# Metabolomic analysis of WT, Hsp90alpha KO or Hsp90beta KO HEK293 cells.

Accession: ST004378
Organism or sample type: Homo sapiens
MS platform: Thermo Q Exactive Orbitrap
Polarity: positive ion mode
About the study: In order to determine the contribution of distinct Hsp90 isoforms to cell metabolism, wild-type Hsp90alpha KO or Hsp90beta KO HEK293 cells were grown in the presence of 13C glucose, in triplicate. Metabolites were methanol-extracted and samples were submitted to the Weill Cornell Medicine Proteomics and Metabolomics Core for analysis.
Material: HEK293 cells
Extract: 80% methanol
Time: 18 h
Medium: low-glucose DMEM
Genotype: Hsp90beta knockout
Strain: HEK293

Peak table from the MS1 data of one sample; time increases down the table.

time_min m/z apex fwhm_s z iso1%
0.92 170.129 4.6e4 44 - -
1.12 196.865 4.3e4 77 - -
1.25 198.862 4.1e4 73 - -
1.39 292.035 4.0e4 93 - -
1.52 128.953 5.7e4 69 - -
1.52 214.942 3.2e4 59 - -
1.59 198.010 4.7e4 69 - -
1.59 182.032 2.7e4 65 - -
1.61 165.925 3.8e4 48 - -
1.70 665.531 3.3e4 11 - -
1.70 716.477 2.6e4 6 - -
1.72 684.201 1.4e5 11 1 62
1.72 660.576 7.2e4 10 - -
1.72 103.074 6.1e4 5 - -
1.72 693.562 5.3e4 14 1 39
1.72 88.444 4.6e4 12 - -
1.72 654.331 4.0e4 10 1 43
1.72 591.495 3.1e4 9 - -
1.72 638.335 3.1e4 12 - -
1.72 558.375 2.9e4 5 - -
1.74 644.420 2.1e5 14 1 40
1.74 610.183 1.5e5 11 1 48
1.74 658.436 1.1e5 12 1 39
1.74 688.446 7.2e4 12 1 45
1.74 702.462 6.9e4 10 - -
1.74 674.430 6.1e4 12 1 41
1.74 88.695 4.3e4 7 - -
1.74 781.554 3.8e4 9 - -
1.74 768.551 3.5e4 10 - -
1.74 832.582 2.6e4 5 - -
1.76 630.405 2.0e5 11 1 32
1.76 614.410 1.2e5 12 1 35
1.76 688.608 1.1e5 12 1 38
1.76 758.220 1.1e5 12 - -
1.76 536.164 1.0e5 14 1 56
1.76 759.221 9.0e4 11 1 66
1.76 558.348 4.6e4 16 - -
1.76 772.582 4.6e4 7 1 67
1.76 766.534 4.1e4 12 - -
1.78 758.568 3.0e5 11 1 45
1.78 572.363 2.7e5 13 1 27
1.78 414.305 1.8e5 15 1 19
1.78 532.383 1.6e5 11 1 28
1.78 730.536 1.5e5 12 1 52
1.78 488.357 1.5e5 12 1 29
1.78 782.567 1.2e5 13 1 54
1.78 808.583 1.1e5 11 1 44
1.78 142.134 1.0e5 150 - -
1.78 784.583 9.0e4 11 1 49
1.78 620.435 8.2e4 11 1 50
1.78 616.389 7.8e4 11 1 37
1.78 704.522 7.5e4 15 1 45
1.78 428.321 7.4e4 12 - -
1.78 450.378 7.4e4 11 1 36
1.78 718.537 6.1e4 13 - -
1.78 735.564 6.0e4 12 - -
1.78 664.462 5.7e4 11 - -
1.78 756.551 5.1e4 16 1 70
1.78 754.535 4.7e4 10 - -
1.78 88.695 4.5e4 16 - -
1.78 706.536 4.3e4 12 - -
1.78 832.238 3.7e4 9 - -
1.78 224.448 3.6e4 9 - -
1.78 708.487 2.8e4 6 - -
1.80 454.300 3.2e5 13 1 23
1.80 396.258 2.9e5 15 1 22
1.80 472.347 2.9e5 12 1 28
1.80 103.075 2.1e5 15 - -
1.80 310.258 2.1e5 15 1 18
1.80 514.321 1.9e5 12 1 23
1.80 512.342 1.8e5 12 1 25
1.80 359.239 1.7e5 12 1 18
1.80 786.599 1.6e5 12 1 49
1.80 88.570 1.5e5 22 - -
1.80 444.331 1.3e5 13 1 28
1.80 576.409 1.2e5 12 1 35
1.80 101.096 9.0e4 13 - -
1.80 337.257 8.1e4 16 1 34
1.80 746.567 7.4e4 13 1 41
1.80 438.196 7.3e4 18 - -
1.80 375.214 7.2e4 11 - -
1.80 570.384 7.0e4 11 1 28
1.80 780.551 6.3e4 12 - -
1.80 744.552 5.9e4 13 1 56
1.80 619.526 5.1e4 14 - -
1.80 810.597 5.0e4 11 - -
1.80 455.334 4.8e4 16 - -
1.80 452.321 4.2e4 13 - -
1.80 672.451 3.6e4 9 - -
1.80 806.566 3.4e4 16 - -
1.80 353.286 3.4e4 15 - -
1.80 224.954 3.3e4 9 - -
1.80 88.820 3.3e4 13 - -
1.80 746.602 3.2e4 10 - -
1.80 422.347 2.9e4 12 - -
1.80 101.094 2.9e4 12 - -
1.82 175.133 1.6e5 15 - -
1.82 398.311 1.6e5 16 1 20
1.82 395.310 6.3e4 10 - -
1.82 281.138 5.8e4 15 - -
